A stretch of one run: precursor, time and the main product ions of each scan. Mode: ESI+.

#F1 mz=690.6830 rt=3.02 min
98.0610 (25), 101.0691 (23), 183.1468 (26), 195.1162 (36), 213.1210 (42), 229.1562 (38), 230.1567 (39), 268.1636 (24), 278.1475 (22), 314.1470 (28), 327.1762 (26), 331.1621 (23), 380.1749 (30), 380.6763 (29), 395.2179 (24), 397.1556 (25), 428.2149 (100), 631.2836 (22)

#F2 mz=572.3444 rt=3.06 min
110.0716 (18), 169.1330 (24), 171.1465 (17), 178.1337 (19), 195.1142 (14), 197.1295 (43), 211.1419 (13), 215.1185 (14), 217.1309 (28), 229.1558 (27), 245.1232 (17), 251.1560 (14), 263.1390 (29), 360.1932 (15), 376.2204 (19), 426.2151 (13), 473.2715 (100), 474.2777 (32)

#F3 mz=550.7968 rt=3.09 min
70.0664 (7), 136.0724 (11), 155.0811 (9), 183.1494 (40), 211.1464 (34), 217.1417 (8), 227.1015 (6), 229.1543 (100), 235.1428 (12), 245.1261 (6), 278.2216 (6), 287.2997 (7), 324.2245 (23), 337.2246 (15), 355.1796 (8), 393.0792 (7), 425.2419 (6), 544.3064 (6)

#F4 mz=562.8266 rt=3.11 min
70.0657 (27), 72.0831 (32), 120.0817 (50), 171.1473 (77), 195.1128 (25), 199.1209 (23), 217.1316 (73), 227.1026 (82), 229.1238 (40), 233.1650 (26), 245.1236 (98), 342.1808 (96), 344.1812 (63), 358.2099 (29), 427.2709 (30), 455.2656 (100), 456.2663 (23), 472.2920 (37)

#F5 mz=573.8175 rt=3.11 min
70.0688 (23), 98.0610 (18), 120.0790 (23), 169.1303 (18), 171.1454 (62), 199.1396 (30), 211.1396 (22), 217.1337 (38), 245.1310 (19), 267.0994 (19), 344.1834 (19), 376.2210 (19), 426.2158 (63), 426.7235 (18), 473.2677 (16), 474.7414 (100), 475.2427 (39), 475.7386 (21)

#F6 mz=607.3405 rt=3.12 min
70.0635 (7), 110.0716 (7), 136.0744 (23), 155.0813 (24), 183.1509 (9), 185.1653 (10), 213.0837 (8), 213.1617 (18), 217.1331 (13), 230.1145 (100), 231.1165 (11), 233.1303 (10), 310.2029 (7), 326.2095 (7), 337.2250 (27), 365.2057 (9), 390.1810 (8), 399.1974 (8)

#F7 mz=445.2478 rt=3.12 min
70.0685 (12), 136.0738 (45), 155.0797 (25), 166.0365 (9), 172.1197 (9), 183.1451 (19), 217.1312 (66), 218.1337 (23), 229.1531 (100), 233.1033 (9), 235.1442 (47), 238.1249 (10), 245.1301 (54), 263.1414 (17), 302.1526 (18), 322.1800 (9), 383.2371 (9), 399.2080 (17)

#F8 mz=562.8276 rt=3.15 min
120.0826 (50), 171.1478 (70), 195.1131 (46), 199.1154 (59), 209.0908 (26), 217.1335 (67), 227.1036 (77), 229.1220 (39), 245.1243 (100), 292.1657 (29), 342.1796 (96), 343.1808 (25), 344.1816 (78), 358.2132 (35), 427.2678 (40), 455.2655 (97), 456.2656 (32), 472.2911 (47)

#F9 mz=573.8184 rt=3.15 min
171.1501 (100), 172.1467 (18), 195.1089 (26), 199.1454 (75), 217.1351 (41), 223.1506 (28), 245.1248 (19), 366.1744 (21), 425.2096 (32), 425.7055 (39), 426.2231 (89), 426.7205 (41), 474.7386 (65), 475.2368 (27), 475.7477 (19), 480.2604 (22), 508.2346 (22), 526.2621 (23)

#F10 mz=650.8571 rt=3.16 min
155.0743 (14), 173.1278 (14), 174.1265 (9), 183.1480 (8), 201.1243 (35), 217.1400 (12), 230.1156 (100), 231.1205 (12), 240.1643 (11), 245.1297 (9), 250.1355 (9), 278.1466 (13), 280.1740 (9), 300.1926 (22), 337.2258 (33), 365.2215 (17), 399.2036 (9), 594.3242 (9)

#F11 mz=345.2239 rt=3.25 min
95.0547 (15), 102.0902 (13), 110.0701 (81), 111.0718 (21), 116.0689 (13), 129.1056 (15), 136.0849 (13), 166.0553 (42), 178.1351 (66), 223.1527 (100), 227.8125 (13), 233.1443 (14), 234.1233 (35), 249.1332 (13), 251.1482 (85), 252.1515 (33), 261.1354 (22), 303.1342 (16)

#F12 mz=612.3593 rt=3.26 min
116.0689 (16), 120.0806 (19), 167.1193 (19), 169.1305 (16), 171.1498 (100), 199.1418 (94), 200.1427 (19), 217.1260 (17), 227.1008 (35), 229.1196 (34), 245.1215 (54), 342.1789 (45), 344.1769 (75), 345.1912 (25), 358.2094 (16), 486.2643 (16), 583.3205 (35), 584.3231 (17)

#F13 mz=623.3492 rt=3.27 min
171.1486 (46), 172.1529 (13), 185.1688 (17), 195.1143 (15), 197.1258 (23), 199.1427 (100), 211.1393 (22), 217.1223 (14), 226.1160 (12), 229.1470 (15), 230.1501 (14), 298.2048 (12), 322.1566 (14), 366.1530 (12), 377.1712 (12), 426.2218 (21), 474.7419 (34), 475.2394 (28)

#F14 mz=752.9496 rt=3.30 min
195.1212 (13), 212.1364 (10), 217.1270 (10), 227.0913 (12), 229.1590 (10), 253.1575 (10), 263.1371 (51), 360.1906 (100), 361.1991 (49), 427.1751 (10), 427.2674 (20), 509.5883 (12), 542.2617 (10), 577.4053 (10), 620.3317 (11), 638.3582 (20), 639.3444 (12), 666.9379 (12)

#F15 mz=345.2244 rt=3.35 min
70.0682 (18), 86.0959 (9), 110.0722 (100), 111.0732 (8), 116.0690 (20), 166.0658 (21), 178.1325 (40), 179.1301 (13), 191.1403 (9), 223.1541 (79), 224.1628 (25), 229.1497 (19), 233.1383 (10), 234.1201 (32), 251.1493 (48), 252.1638 (10), 291.2128 (8), 330.1880 (8)

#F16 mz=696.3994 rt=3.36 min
86.0923 (20), 183.1535 (16), 200.1399 (19), 217.1273 (27), 228.1373 (18), 243.1349 (17), 245.1163 (100), 246.1165 (18), 247.1594 (17), 305.6810 (19), 308.2081 (18), 409.2504 (17), 422.2366 (17), 427.2694 (35), 433.2838 (17), 455.2711 (36), 486.2644 (26), 583.3222 (23)

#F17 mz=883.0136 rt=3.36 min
186.1677 (12), 195.1073 (29), 199.1143 (29), 227.1044 (47), 230.1144 (17), 242.1446 (20), 245.1163 (24), 296.1940 (31), 298.1278 (14), 341.1808 (12), 344.1789 (100), 345.1804 (19), 396.2570 (19), 408.7377 (12), 427.2654 (30), 507.2673 (13), 508.3379 (14), 583.3336 (18)

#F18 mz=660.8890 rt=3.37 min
101.0739 (11), 120.0789 (19), 148.0632 (13), 169.1344 (12), 182.1026 (12), 199.1086 (15), 217.1279 (25), 227.1066 (25), 242.1545 (15), 245.1158 (100), 246.1183 (40), 308.2024 (18), 341.1788 (13), 342.1844 (23), 343.1850 (16), 344.1830 (12), 375.2486 (14), 457.7133 (13)

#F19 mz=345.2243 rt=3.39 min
70.0645 (11), 98.0609 (5), 107.0632 (8), 110.0718 (100), 116.0691 (13), 120.0580 (5), 166.0617 (6), 178.1329 (52), 206.1286 (14), 207.1382 (5), 217.1275 (5), 223.1563 (56), 229.1527 (21), 230.1576 (5), 234.1252 (6), 251.1489 (37), 253.1580 (7), 292.1057 (5)

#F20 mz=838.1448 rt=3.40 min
86.0570 (10), 173.1330 (11), 197.1304 (13), 217.1348 (11), 245.1156 (100), 246.1180 (16), 285.1452 (13), 296.1901 (13), 306.1495 (9), 340.1591 (18), 342.1903 (16), 373.1829 (9), 400.7364 (10), 411.7462 (10), 425.2462 (12), 427.2836 (10), 455.2651 (10), 583.3248 (10)

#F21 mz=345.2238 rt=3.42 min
86.1001 (12), 107.0632 (7), 110.0725 (100), 116.0760 (11), 150.0790 (6), 178.1342 (52), 179.1359 (7), 183.1508 (13), 206.1220 (9), 221.1471 (7), 223.1581 (100), 224.1616 (20), 233.1426 (15), 240.1357 (8), 251.1506 (50), 252.1490 (10), 272.1838 (7), 302.2032 (10)

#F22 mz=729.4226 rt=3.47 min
70.0668 (24), 126.0533 (24), 183.1129 (36), 199.1108 (28), 200.1383 (100), 227.0963 (36), 230.1081 (21), 235.1146 (23), 245.1213 (28), 314.1903 (23), 326.1920 (24), 342.1817 (23), 344.1819 (76), 345.1885 (21), 368.2063 (21), 455.2678 (33), 472.2825 (41), 583.3234 (66)

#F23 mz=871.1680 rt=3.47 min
197.1260 (21), 199.1023 (28), 227.1109 (16), 247.1291 (33), 296.1985 (30), 340.1654 (20), 341.1692 (17), 342.1740 (36), 344.1810 (100), 345.1768 (35), 358.2028 (18), 453.2512 (20), 454.2490 (31), 456.2589 (20), 522.2632 (18), 523.2607 (22), 537.2984 (16), 583.3207 (68)

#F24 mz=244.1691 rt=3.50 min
110.0714 (4), 123.1010 (4), 130.0562 (5), 158.0609 (5), 159.0677 (34), 160.0731 (8), 162.0525 (7), 172.0782 (20), 175.0587 (5), 184.0728 (11), 185.0822 (11), 186.0807 (4), 188.1034 (5), 199.0960 (6), 201.1375 (4), 212.1037 (5), 227.1396 (4), 244.1702 (100)

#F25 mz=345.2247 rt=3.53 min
70.0657 (9), 84.0759 (8), 86.0961 (13), 110.0721 (100), 111.0701 (9), 134.0848 (7), 149.1086 (8), 170.0603 (7), 178.1351 (48), 181.1063 (8), 193.1420 (7), 223.1529 (51), 224.1566 (9), 229.1525 (8), 251.1490 (45), 252.1517 (15), 257.1593 (7), 291.2129 (7)

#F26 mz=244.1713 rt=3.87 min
130.0636 (1), 141.8478 (2), 143.0726 (1), 145.0464 (2), 158.0611 (2), 159.0677 (57), 160.0726 (8), 161.0661 (1), 168.0796 (2), 172.0752 (27), 173.0809 (8), 184.0728 (5), 185.0824 (4), 186.0904 (2), 187.0996 (1), 198.0938 (2), 242.1495 (2), 244.1691 (100)

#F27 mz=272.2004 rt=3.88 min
130.0708 (5), 146.0614 (7), 154.0711 (6), 159.0660 (78), 160.0870 (8), 168.0775 (6), 172.0798 (26), 173.0855 (6), 175.0758 (6), 183.0588 (9), 184.0723 (33), 199.0999 (8), 270.1823 (23), 272.2004 (100)

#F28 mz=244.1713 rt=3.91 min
70.0635 (1), 73.0936 (1), 105.0415 (1), 130.0731 (1), 145.0552 (1), 147.0645 (1), 159.0671 (61), 160.0713 (10), 161.0723 (1), 170.0585 (1), 172.0761 (23), 173.0789 (5), 174.0819 (2), 184.0743 (3), 185.0832 (2), 186.0901 (2), 242.1623 (3), 244.1692 (100)

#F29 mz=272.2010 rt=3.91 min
120.0510 (7), 145.0540 (6), 146.0614 (8), 159.0715 (40), 160.0743 (16), 172.0770 (34), 173.0840 (6), 175.0588 (8), 184.0697 (18), 185.0782 (7), 186.0896 (21), 187.0647 (7), 198.0937 (6), 199.0908 (8), 214.1276 (6), 225.2417 (7), 270.1907 (40), 272.2016 (100)

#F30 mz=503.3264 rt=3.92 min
171.1343 (8), 187.1083 (6), 198.0848 (7), 214.1230 (9), 243.1307 (9), 244.1694 (100), 252.1144 (11), 258.1547 (17), 259.1461 (9), 260.1604 (33), 261.1734 (17), 276.1520 (6), 279.1360 (6), 283.1014 (7), 305.1799 (6), 322.9010 (6), 354.8671 (8), 472.2829 (6)

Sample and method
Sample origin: Pseudomonas aeruginosa
MS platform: microTOF LC
Run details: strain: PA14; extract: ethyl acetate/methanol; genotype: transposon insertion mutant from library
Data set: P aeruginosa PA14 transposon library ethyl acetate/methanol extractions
